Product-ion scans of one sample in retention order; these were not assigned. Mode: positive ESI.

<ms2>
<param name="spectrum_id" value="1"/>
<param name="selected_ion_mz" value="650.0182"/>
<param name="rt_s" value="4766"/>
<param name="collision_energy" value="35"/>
<mass>236.1948 237.1999 376.4193 394.9755 403.2626 413.9006 417.1810 447.1730 447.9460 461.8864 463.4129 488.2886 510.5353 576.4794 589.5725 593.3638 601.3537 613.2413</mass>
<RelativeIntensity>440 929 579 836 999 450 422 537 606 810 614 605 501 464 438 928 411 423</RelativeIntensity>
</ms2>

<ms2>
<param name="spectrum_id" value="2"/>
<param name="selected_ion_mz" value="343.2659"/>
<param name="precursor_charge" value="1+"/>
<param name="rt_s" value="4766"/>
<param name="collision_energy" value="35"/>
<mass>308.2492 326.2424 327.0795</mass>
<RelativeIntensity>34 999 74</RelativeIntensity>
</ms2>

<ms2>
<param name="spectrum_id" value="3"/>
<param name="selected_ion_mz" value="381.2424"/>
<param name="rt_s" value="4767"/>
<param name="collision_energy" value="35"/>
<mass>195.1968 209.1365 239.0543 251.2217 267.1549 293.1920 321.3271 323.2680 334.9751 345.0805 363.1799 364.1902 372.4388</mass>
<RelativeIntensity>24 50 22 26 26 31 51 38 25 26 999 21 60</RelativeIntensity>
</ms2>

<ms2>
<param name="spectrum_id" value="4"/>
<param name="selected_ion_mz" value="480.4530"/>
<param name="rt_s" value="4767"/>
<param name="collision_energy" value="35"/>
<mass>221.2183 285.0433 302.8261 306.2218 308.2479 335.1270 351.2672 381.4606 420.3968 423.3602 426.0427 427.1395 438.2718 445.3590 448.3047 462.3019 463.2505 464.1318</mass>
<RelativeIntensity>127 127 147 225 100 110 196 166 247 132 123 402 103 131 137 999 636 143</RelativeIntensity>
</ms2>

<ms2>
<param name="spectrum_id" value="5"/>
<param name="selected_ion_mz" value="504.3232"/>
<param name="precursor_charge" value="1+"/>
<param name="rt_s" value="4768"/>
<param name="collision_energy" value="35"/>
<mass>431.1998 486.5677 487.2411</mass>
<RelativeIntensity>28 148 999</RelativeIntensity>
</ms2>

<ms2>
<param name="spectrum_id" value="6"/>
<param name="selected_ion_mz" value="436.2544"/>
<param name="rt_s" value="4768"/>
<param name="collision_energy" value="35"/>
<mass>125.1177 135.1210 151.0559 152.1355 171.1096 182.8781 234.9229 239.2400 243.1294 253.1403 279.2658 311.1385 319.1321 377.1554 400.0245 401.1951 418.3169 419.0987</mass>
<RelativeIntensity>78 87 88 111 90 96 100 84 78 104 75 130 108 183 82 202 999 719</RelativeIntensity>
</ms2>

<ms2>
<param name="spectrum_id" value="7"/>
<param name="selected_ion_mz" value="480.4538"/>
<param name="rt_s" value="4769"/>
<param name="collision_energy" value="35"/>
<mass>205.0622 231.9030 239.2697 267.1301 269.0607 297.3397 309.2868 356.3882 375.1099 381.7574 393.3456 420.2315 435.1097 436.1333 444.1702 445.2424 462.2863 463.2611</mass>
<RelativeIntensity>92 70 134 275 103 145 162 181 112 93 247 89 279 70 338 257 999 863</RelativeIntensity>
</ms2>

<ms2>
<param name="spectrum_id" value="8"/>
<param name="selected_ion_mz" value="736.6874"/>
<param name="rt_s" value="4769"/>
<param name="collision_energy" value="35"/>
<mass>302.7333 376.1126 404.8979 430.4504 480.3585 485.3420 499.4235 523.2070 591.5411 623.6265 663.4078 676.6830 683.2375 684.6178 691.9661 705.3130 718.1002 719.0107</mass>
<RelativeIntensity>237 287 196 278 320 303 239 210 286 227 227 321 690 320 286 237 697 999</RelativeIntensity>
</ms2>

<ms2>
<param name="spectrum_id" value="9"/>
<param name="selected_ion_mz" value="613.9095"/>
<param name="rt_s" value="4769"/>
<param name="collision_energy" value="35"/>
<mass>311.0877 314.0323 322.1374 337.1323 339.3647 356.0837 396.8555 415.1882 421.2014 425.4105 493.7903 497.4575 528.2257 553.4266 555.2629 577.4880 595.4224 596.2645</mass>
<RelativeIntensity>339 284 296 311 269 252 515 344 387 306 327 429 323 359 334 313 999 427</RelativeIntensity>
</ms2>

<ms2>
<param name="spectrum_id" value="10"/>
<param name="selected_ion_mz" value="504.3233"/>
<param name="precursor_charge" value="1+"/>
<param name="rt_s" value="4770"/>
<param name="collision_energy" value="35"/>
<mass>431.2992 487.1798</mass>
<RelativeIntensity>26 999</RelativeIntensity>
</ms2>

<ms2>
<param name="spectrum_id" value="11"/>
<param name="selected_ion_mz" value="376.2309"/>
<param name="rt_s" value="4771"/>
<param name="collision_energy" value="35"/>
<mass>122.0777 167.1631 205.8652 242.8398 248.2085 263.0174 268.7183 272.0884 313.0945 315.8210 319.0519 320.1095 330.1701 340.3125 341.2234 345.3866 359.3998 366.7536</mass>
<RelativeIntensity>190 208 216 107 98 279 109 134 122 113 511 999 208 290 519 147 225 95</RelativeIntensity>
</ms2>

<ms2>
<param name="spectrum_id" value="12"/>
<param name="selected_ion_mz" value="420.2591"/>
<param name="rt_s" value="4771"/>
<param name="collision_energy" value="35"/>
<mass>122.9885 124.9530 138.8894 155.0159 175.1508 295.1044 318.2764 322.2166 357.0202 362.4224 374.3497 376.0696 379.1720 383.9271 385.0383 401.4957 402.4777 403.3238</mass>
<RelativeIntensity>89 216 81 127 112 97 161 80 174 170 149 136 228 181 246 220 999 113</RelativeIntensity>
</ms2>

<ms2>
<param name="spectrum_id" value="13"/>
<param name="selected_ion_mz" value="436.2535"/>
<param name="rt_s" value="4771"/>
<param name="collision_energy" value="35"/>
<mass>125.1166 141.1257 153.0611 179.1982 206.8948 263.2907 270.1138 306.3726 343.7768 346.2859 362.0071 374.3789 384.6925 395.7467 400.2026 400.8064 418.0829 419.0560</mass>
<RelativeIntensity>85 51 90 168 98 47 87 97 87 62 50 63 113 61 119 49 999 333</RelativeIntensity>
</ms2>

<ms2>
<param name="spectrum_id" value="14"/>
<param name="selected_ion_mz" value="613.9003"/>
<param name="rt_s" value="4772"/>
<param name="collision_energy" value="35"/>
<mass>281.1872 319.1548 365.3189 403.2025 409.2440 411.1118 415.3259 423.4299 424.7697 481.5515 508.3345 513.4391 553.5679 567.5222 569.5777 570.3801 595.3044 596.3756</mass>
<RelativeIntensity>273 209 320 241 999 421 215 318 304 222 336 463 544 227 255 255 789 349</RelativeIntensity>
</ms2>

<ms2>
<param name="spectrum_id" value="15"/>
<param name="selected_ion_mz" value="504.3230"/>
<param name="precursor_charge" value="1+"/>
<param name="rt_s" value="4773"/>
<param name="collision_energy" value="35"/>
<mass>487.3130</mass>
<RelativeIntensity>999</RelativeIntensity>
</ms2>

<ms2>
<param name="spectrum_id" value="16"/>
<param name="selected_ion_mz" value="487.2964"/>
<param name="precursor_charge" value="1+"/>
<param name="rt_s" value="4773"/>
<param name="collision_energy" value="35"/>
<mass>375.2385 431.1294 469.2084</mass>
<RelativeIntensity>360 999 47</RelativeIntensity>
</ms2>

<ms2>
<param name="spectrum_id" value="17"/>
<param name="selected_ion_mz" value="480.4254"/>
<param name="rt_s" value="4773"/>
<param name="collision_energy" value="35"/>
<mass>225.1338 272.9649 279.0197 282.8367 304.1338 308.2574 310.3433 311.2819 336.2328 375.4386 393.0204 414.6798 417.1353 420.9904 438.7463 453.2386 462.2633 463.3670</mass>
<RelativeIntensity>166 230 204 384 315 171 276 194 162 147 248 163 240 147 214 138 999 442</RelativeIntensity>
</ms2>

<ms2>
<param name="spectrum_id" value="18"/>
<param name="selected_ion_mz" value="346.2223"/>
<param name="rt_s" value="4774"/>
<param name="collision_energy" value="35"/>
<mass>123.0996 153.1215 191.0105 193.1268 203.1073 204.2262 269.0967 293.2235 295.1788 297.1327 309.0652 310.1356 311.0426 314.9604 325.8336 328.3128 329.0240 337.8712</mass>
<RelativeIntensity>47 43 90 41 124 158 71 53 154 45 58 299 149 77 34 999 380 49</RelativeIntensity>
</ms2>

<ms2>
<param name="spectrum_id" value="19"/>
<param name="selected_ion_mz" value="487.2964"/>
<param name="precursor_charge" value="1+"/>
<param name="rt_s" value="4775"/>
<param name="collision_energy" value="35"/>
<mass>375.2750 431.1910 469.2442</mass>
<RelativeIntensity>408 999 33</RelativeIntensity>
</ms2>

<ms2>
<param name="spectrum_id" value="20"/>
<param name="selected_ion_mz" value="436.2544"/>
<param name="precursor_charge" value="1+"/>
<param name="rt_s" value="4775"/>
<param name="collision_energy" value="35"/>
<mass>149.1568 172.9762 233.2332 241.0774 265.1237 267.3244 309.0824 368.8303 373.2531 376.0205 393.4199 395.2333 400.0185 401.2170 408.3852 417.6772 418.4506 419.4789</mass>
<RelativeIntensity>102 89 179 115 82 87 90 80 116 102 107 94 108 121 129 465 999 121</RelativeIntensity>
</ms2>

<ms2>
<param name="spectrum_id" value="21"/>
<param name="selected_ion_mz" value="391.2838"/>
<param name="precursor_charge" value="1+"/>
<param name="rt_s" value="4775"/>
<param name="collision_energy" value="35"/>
<mass>141.0695 149.0090 150.0190 167.0232 206.9808 209.8938 260.7361 261.8678 265.1101 279.8547 291.7556 325.1385 333.1198 334.4031 343.1361 364.4321 374.2692 375.1477</mass>
<RelativeIntensity>77 999 577 402 103 202 257 148 91 490 107 255 123 129 196 88 638 469</RelativeIntensity>
</ms2>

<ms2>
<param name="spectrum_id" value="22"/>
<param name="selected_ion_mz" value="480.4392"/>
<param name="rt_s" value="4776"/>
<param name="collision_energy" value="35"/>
<mass>205.1048 262.9962 350.1117 365.2532 366.3351 393.0524 408.2789 416.8789 418.2281 419.4747 422.3743 423.1895 434.1402 437.2685 444.3235 448.9405 462.3444 463.3415</mass>
<RelativeIntensity>112 128 149 135 120 180 133 209 150 112 157 196 113 176 168 131 999 511</RelativeIntensity>
</ms2>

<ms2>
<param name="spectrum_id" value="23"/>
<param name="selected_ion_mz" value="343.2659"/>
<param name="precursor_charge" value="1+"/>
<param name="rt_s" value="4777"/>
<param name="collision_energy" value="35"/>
<mass>307.1304 325.2035</mass>
<RelativeIntensity>37 999</RelativeIntensity>
</ms2>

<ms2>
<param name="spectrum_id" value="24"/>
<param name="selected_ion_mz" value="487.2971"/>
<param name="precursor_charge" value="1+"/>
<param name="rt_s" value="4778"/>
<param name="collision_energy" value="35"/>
<mass>375.1644 431.1429 441.1858 469.1296</mass>
<RelativeIntensity>426 999 29 30</RelativeIntensity>
</ms2>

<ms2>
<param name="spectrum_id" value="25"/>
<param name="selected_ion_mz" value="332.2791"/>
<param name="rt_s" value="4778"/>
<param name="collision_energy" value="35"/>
<mass>119.0003 149.0739 191.1190 200.9693 228.9737 239.7767 253.8768 254.7342 268.8578 279.2662 283.0174 285.0001 287.2192 297.0684 301.1743 314.2250 315.0906 322.9101</mass>
<RelativeIntensity>52 51 494 87 74 62 93 86 87 134 131 46 61 999 46 636 949 105</RelativeIntensity>
</ms2>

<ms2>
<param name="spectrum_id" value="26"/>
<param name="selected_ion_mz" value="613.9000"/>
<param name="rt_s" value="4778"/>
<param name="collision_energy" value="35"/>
<mass>208.8013 237.2170 266.9939 325.1771 365.3810 374.2256 399.3303 412.9399 426.7870 431.5220 441.4338 483.4440 539.2662 553.3264 555.1816 578.1232 595.2683 596.3809</mass>
<RelativeIntensity>201 271 400 362 308 226 198 222 208 289 328 317 337 191 530 418 689 999</RelativeIntensity>
</ms2>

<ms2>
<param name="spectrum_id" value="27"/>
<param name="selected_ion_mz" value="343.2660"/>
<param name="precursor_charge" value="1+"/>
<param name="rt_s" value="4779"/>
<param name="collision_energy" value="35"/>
<mass>307.2267 325.1832</mass>
<RelativeIntensity>44 999</RelativeIntensity>
</ms2>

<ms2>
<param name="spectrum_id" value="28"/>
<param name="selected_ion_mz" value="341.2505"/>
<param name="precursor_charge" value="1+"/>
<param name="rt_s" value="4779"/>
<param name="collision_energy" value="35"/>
<mass>109.0386 121.0251 135.1094 247.2383 305.2328 323.2261</mass>
<RelativeIntensity>24 36 29 55 30 999</RelativeIntensity>
</ms2>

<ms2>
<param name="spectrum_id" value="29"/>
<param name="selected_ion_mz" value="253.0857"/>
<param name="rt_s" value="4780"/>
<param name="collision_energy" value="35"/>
<mass>94.9668 107.0404 122.9915 129.0358 151.0083 167.0364 175.1469 195.0654 196.9803 199.1365 206.1992 207.2139 210.2139 211.1898 216.8610 225.0942 235.0196 238.1602</mass>
<RelativeIntensity>30 27 48 74 999 21 47 68 84 27 33 41 28 43 60 62 286 201</RelativeIntensity>
</ms2>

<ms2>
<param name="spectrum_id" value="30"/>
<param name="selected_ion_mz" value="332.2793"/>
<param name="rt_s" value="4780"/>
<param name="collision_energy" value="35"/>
<mass>99.1029 122.0897 151.1268 164.0716 165.1542 168.9659 179.1124 191.1556 227.0437 240.2236 255.2445 255.8914 269.1638 291.0543 296.3071 297.1834 301.0678 315.0702</mass>
<RelativeIntensity>58 50 62 57 77 69 70 443 82 95 62 52 65 67 82 614 70 999</RelativeIntensity>
</ms2>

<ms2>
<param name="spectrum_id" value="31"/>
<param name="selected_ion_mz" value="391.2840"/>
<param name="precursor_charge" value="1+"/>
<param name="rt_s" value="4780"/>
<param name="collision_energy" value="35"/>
<mass>124.0809 148.9657 150.0526 165.1251 167.0114 168.1524 171.0458 279.2701 280.1540 282.2196 334.3339 341.8410 343.1910 347.7309 356.6626 373.8915 374.7218 376.1732</mass>
<RelativeIntensity>87 627 304 70 128 145 85 108 134 82 70 92 124 69 102 129 999 105</RelativeIntensity>
</ms2>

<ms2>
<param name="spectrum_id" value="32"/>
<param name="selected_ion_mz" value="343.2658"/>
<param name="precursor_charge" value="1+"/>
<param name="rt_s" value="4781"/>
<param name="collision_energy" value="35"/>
<mass>307.3263 325.2098</mass>
<RelativeIntensity>40 999</RelativeIntensity>
</ms2>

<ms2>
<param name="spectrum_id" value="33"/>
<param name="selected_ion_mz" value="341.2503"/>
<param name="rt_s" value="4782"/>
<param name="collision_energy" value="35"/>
<mass>109.0363 120.9894 135.1302 149.1291 217.0725 247.2673 305.3266 323.2090</mass>
<RelativeIntensity>22 21 28 25 20 44 41 999</RelativeIntensity>
</ms2>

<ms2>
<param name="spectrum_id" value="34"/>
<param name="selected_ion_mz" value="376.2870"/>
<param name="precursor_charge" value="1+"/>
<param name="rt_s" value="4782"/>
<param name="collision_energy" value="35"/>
<mass>111.0237 153.1207 162.8675 189.7826 195.1114 220.1496 263.0970 295.0028 299.1163 313.1257 315.2769 319.0506 320.1447 340.2003 340.9180 357.3807 358.4449 359.2709</mass>
<RelativeIntensity>120 66 64 102 66 63 89 78 63 184 101 231 999 109 359 291 640 201</RelativeIntensity>
</ms2>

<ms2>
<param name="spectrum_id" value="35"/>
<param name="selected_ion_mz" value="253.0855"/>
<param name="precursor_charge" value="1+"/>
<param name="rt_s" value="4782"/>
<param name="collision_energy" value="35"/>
<mass>94.9348 121.0890 129.0249 132.9728 150.9642 154.9610 167.1794 174.9613 177.1431 183.0983 195.1143 197.0440 206.8686 211.1776 217.0953 225.2791 235.1652 238.0313</mass>
<RelativeIntensity>55 37 88 45 999 34 43 45 50 47 79 170 43 38 68 166 398 223</RelativeIntensity>
</ms2>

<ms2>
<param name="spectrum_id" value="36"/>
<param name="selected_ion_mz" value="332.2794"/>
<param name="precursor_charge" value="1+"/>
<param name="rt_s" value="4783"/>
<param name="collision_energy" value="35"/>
<mass>123.0359 135.0005 169.0629 177.1977 180.8033 191.0665 209.1450 226.8567 255.0056 268.0181 269.0408 279.0859 282.9969 297.2497 304.1399 314.1208 315.0260 318.8139</mass>
<RelativeIntensity>62 142 85 76 78 472 52 121 109 68 53 132 65 992 102 408 999 47</RelativeIntensity>
</ms2>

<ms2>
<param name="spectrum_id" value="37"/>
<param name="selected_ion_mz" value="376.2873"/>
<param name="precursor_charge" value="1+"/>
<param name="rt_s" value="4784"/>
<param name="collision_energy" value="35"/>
<mass>136.9405 150.9482 153.0998 160.7970 169.0490 181.0675 182.9735 212.0092 241.1675 265.1951 298.8424 309.9592 312.9993 319.2293 320.2532 340.9520 357.3678 359.3282</mass>
<RelativeIntensity>239 402 166 146 358 141 137 152 151 282 212 151 230 173 999 649 414 138</RelativeIntensity>
</ms2>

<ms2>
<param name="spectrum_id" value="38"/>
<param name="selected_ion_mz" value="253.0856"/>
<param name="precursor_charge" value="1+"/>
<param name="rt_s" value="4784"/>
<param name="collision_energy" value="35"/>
<mass>122.9698 128.9736 150.9382 152.1010 166.8765 175.1808 177.1470 179.1248 193.0901 195.0789 197.1266 207.1751 209.1540 210.9215 225.1371 234.2803 235.2130 238.0635</mass>
<RelativeIntensity>62 82 999 34 50 80 59 37 73 88 127 63 36 91 165 57 458 110</RelativeIntensity>
</ms2>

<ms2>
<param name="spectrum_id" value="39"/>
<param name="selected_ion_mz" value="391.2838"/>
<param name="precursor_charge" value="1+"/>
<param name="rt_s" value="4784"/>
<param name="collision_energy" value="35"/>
<mass>148.9606 150.0006 166.8824 195.1807 249.1535 266.1183 273.1821 279.0874 280.0178 283.2186 285.0487 335.0134 343.1608 350.1106 356.9332 374.3177 375.3369 382.3681</mass>
<RelativeIntensity>999 560 266 69 85 88 116 83 320 130 74 75 246 201 92 501 548 186</RelativeIntensity>
</ms2>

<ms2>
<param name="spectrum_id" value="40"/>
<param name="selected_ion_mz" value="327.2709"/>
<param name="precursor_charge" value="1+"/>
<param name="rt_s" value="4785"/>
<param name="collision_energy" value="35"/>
<mass>110.9265 129.0055 129.9600 143.0817 156.0329 186.1280 187.1263 213.0955 214.0651 226.9869 228.1860 251.9448 282.0616 297.1034 310.1925 311.0511</mass>
<RelativeIntensity>23 24 20 23 21 106 140 31 26 36 48 28 35 31 999 93</RelativeIntensity>
</ms2>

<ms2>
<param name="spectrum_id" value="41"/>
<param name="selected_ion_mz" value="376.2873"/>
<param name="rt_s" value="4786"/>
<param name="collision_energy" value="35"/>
<mass>118.1151 133.1521 151.0754 164.2122 209.0148 214.0882 226.9127 236.2325 289.2296 319.2363 319.9695 323.3328 330.3201 332.2150 341.0213 358.4087 359.3701 361.2000</mass>
<RelativeIntensity>110 82 80 78 83 94 100 77 113 212 447 103 105 144 261 999 336 76</RelativeIntensity>
</ms2>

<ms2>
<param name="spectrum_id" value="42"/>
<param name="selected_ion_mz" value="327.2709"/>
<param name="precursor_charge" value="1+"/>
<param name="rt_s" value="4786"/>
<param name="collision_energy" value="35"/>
<mass>125.0890 136.9708 143.0247 174.9567 176.8393 183.0641 187.9974 215.1947 250.9779 252.9973 255.1939 267.1275 271.0278 292.8331 297.1826 298.1225 311.2004 312.0758</mass>
<RelativeIntensity>36 45 39 90 48 60 46 43 257 480 211 52 26 27 85 29 999 94</RelativeIntensity>
</ms2>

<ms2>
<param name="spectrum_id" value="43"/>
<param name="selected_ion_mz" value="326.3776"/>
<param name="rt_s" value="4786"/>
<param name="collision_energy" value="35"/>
<mass>186.1918 214.9796 232.9287 269.1099 270.1795 308.2272 309.0363</mass>
<RelativeIntensity>999 40 35 63 152 109 60</RelativeIntensity>
</ms2>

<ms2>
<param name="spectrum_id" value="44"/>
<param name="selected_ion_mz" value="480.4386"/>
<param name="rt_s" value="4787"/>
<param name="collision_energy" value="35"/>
<mass>158.1954 202.9968 226.8405 229.0973 240.9991 292.1957 316.9175 348.0390 369.3621 381.0126 398.1808 418.3967 419.7695 437.0388 444.0509 445.1903 462.1356 463.1962</mass>
<RelativeIntensity>218 309 240 186 275 764 350 178 308 214 198 342 430 378 270 462 437 999</RelativeIntensity>
</ms2>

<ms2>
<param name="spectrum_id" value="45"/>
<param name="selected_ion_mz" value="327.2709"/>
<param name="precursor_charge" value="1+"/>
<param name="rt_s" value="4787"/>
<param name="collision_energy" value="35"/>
<mass>128.9944 144.0837 169.1372 184.1122 186.2050 188.0729 213.0401 214.0692 228.1700 250.2559 251.9763 268.1527 282.3064 292.2356 293.1145 300.2732 310.1729 311.2235</mass>
<RelativeIntensity>34 24 27 40 145 21 23 27 36 56 71 47 59 40 47 40 999 148</RelativeIntensity>
</ms2>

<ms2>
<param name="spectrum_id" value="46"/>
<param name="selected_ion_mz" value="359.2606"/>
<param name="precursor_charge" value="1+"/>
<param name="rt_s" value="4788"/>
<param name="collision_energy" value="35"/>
<mass>251.2451 265.1758 270.9740 285.1205 299.3361 323.2345 327.8452 341.1610 342.1284</mass>
<RelativeIntensity>159 70 36 30 29 59 23 999 30</RelativeIntensity>
</ms2>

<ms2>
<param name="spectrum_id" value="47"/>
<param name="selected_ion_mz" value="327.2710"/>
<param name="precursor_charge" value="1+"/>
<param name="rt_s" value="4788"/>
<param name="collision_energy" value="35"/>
<mass>131.0157 174.9449 176.9323 179.0994 183.0489 187.0725 197.0259 226.9886 249.2334 250.9064 252.9963 255.2820 283.3226 287.6905 292.9645 297.0000 311.1248 312.1891</mass>
<RelativeIntensity>42 100 42 38 92 46 62 44 58 289 536 50 45 50 39 61 999 54</RelativeIntensity>
</ms2>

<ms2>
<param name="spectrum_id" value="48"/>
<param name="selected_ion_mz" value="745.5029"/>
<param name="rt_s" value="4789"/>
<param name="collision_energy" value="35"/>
<mass>278.2090 311.2611 319.1342 325.1830 355.0953 363.4432 365.3245 427.0361 435.1243 436.7055 474.6633 526.1628 557.8941 573.1665 614.8918 631.0381 686.4234 727.3113</mass>
<RelativeIntensity>200 225 293 215 254 177 280 148 171 171 386 123 244 869 200 474 217 999</RelativeIntensity>
</ms2>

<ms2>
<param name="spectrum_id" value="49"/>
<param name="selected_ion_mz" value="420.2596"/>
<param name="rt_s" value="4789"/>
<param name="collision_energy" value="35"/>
<mass>151.1668 155.1931 169.2050 176.9886 195.0867 209.1637 285.1537 292.2411 303.7135 342.7432 343.3947 345.9506 369.0838 384.4587 385.3468 402.2768 403.1089 410.9154</mass>
<RelativeIntensity>50 53 49 68 999 53 63 95 56 103 78 115 57 339 92 324 178 125</RelativeIntensity>
</ms2>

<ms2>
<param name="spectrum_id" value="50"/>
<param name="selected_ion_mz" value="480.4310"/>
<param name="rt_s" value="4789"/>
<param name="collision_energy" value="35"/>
<mass>166.0949 269.1224 292.2303 309.3039 310.0380 322.1732 366.9415 380.1967 381.3622 402.1873 405.1010 419.9259 423.3885 434.1164 435.1519 435.7956 437.9402 462.4896</mass>
<RelativeIntensity>56 72 205 125 53 62 53 66 95 60 57 98 67 154 97 218 107 999</RelativeIntensity>
</ms2>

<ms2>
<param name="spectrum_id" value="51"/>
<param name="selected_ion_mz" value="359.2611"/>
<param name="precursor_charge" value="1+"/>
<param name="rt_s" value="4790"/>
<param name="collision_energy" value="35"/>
<mass>101.8558 151.0455 209.0008 247.2579 265.2987 270.9767 276.2595 281.1112 282.1424 298.9685 314.0440 318.1248 323.3056 341.1377 341.9806 350.0984</mass>
<RelativeIntensity>29 24 39 33 76 21 22 24 44 22 27 24 121 999 82 27</RelativeIntensity>
</ms2>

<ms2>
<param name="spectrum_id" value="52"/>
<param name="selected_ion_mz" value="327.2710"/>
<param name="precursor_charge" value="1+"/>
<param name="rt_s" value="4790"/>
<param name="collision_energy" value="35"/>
<mass>99.0452 174.8666 176.8673 181.0889 183.0465 187.2044 197.1641 228.9700 249.2351 250.8578 253.0174 255.1518 283.0792 288.0584 293.2693 311.1948 312.2035 319.9528</mass>
<RelativeIntensity>32 74 60 49 52 36 41 46 37 332 545 138 61 70 62 999 73 33</RelativeIntensity>
</ms2>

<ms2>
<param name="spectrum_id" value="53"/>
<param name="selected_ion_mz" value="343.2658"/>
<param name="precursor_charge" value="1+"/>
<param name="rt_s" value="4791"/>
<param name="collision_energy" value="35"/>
<mass>308.2387 312.9846 326.2295 327.1715</mass>
<RelativeIntensity>38 26 999 99</RelativeIntensity>
</ms2>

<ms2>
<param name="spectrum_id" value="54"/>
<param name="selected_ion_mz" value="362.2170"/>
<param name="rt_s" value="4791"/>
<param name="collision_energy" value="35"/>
<mass>123.0119 156.9754 194.1857 210.1858 234.2408 249.2285 270.2453 284.3235 286.3016 304.1030 305.3350 310.6793 318.6983 323.8864 326.0550 332.2916 344.2784 345.2322</mass>
<RelativeIntensity>127 139 185 115 179 86 120 107 114 285 113 74 110 70 78 168 999 358</RelativeIntensity>
</ms2>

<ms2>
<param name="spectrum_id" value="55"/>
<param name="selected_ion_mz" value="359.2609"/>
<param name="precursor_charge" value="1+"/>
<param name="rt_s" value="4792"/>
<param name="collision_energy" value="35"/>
<mass>120.9182 149.0369 153.1416 182.9515 186.9449 196.9356 251.3116 259.0140 270.2390 296.0064 306.2283 313.2676 314.2817 315.1748 323.3394 327.2822 341.1328 342.3052</mass>
<RelativeIntensity>25 28 26 23 30 21 113 22 21 25 34 33 34 23 34 31 999 41</RelativeIntensity>
</ms2>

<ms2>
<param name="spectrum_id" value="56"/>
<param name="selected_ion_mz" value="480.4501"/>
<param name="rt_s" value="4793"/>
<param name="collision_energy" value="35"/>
<mass>222.1309 246.1102 261.3066 292.3629 320.3278 333.2429 362.4265 376.2735 383.2880 392.3018 421.3583 434.2507 435.7511 444.7971 449.2093 456.7685 462.3051 463.3387</mass>
<RelativeIntensity>157 85 70 107 72 90 81 67 77 70 81 68 221 96 79 89 999 253</RelativeIntensity>
</ms2>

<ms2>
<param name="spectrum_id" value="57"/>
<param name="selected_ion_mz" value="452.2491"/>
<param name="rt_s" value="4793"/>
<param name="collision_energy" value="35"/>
<mass>166.8855 211.1610 238.9890 304.7408 338.2776 346.1409 350.4124 352.3330 363.3994 364.2436 390.1620 394.4290 396.1462 406.3798 416.9582 434.2881 435.1314 442.8854</mass>
<RelativeIntensity>80 110 119 127 82 132 121 144 118 98 70 136 80 124 179 999 180 90</RelativeIntensity>
</ms2>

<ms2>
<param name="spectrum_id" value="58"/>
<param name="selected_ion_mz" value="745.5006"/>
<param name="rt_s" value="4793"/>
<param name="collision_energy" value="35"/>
<mass>429.1195 515.6617 529.4562 539.3745 556.9188 573.6535 581.3029 611.3307 615.4067 658.2365 664.2389 681.2283 685.2623 699.1790 708.8727 709.7538 727.2275 735.8649</mass>
<RelativeIntensity>599 631 386 310 388 318 388 381 364 877 257 408 314 350 320 519 999 342</RelativeIntensity>
</ms2>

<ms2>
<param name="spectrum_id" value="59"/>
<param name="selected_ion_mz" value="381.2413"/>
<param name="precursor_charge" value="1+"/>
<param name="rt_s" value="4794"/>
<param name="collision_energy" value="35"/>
<mass>171.0588 209.1586 219.1443 237.1797 263.1001 275.2421 307.2850 309.3554 319.2246 321.2559 323.2976 335.3393 345.1655 363.1997 364.1698</mass>
<RelativeIntensity>79 25 22 22 28 23 35 25 32 116 58 31 52 999 46</RelativeIntensity>
</ms2>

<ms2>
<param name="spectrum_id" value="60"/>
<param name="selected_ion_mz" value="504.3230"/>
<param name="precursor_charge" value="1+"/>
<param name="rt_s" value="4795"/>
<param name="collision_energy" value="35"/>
<mass>487.2587</mass>
<RelativeIntensity>999</RelativeIntensity>
</ms2>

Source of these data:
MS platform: LTQ-FT (Thermo Fisher Scientific)
This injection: a blank or control run
Data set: LC-MS analysis of parsley
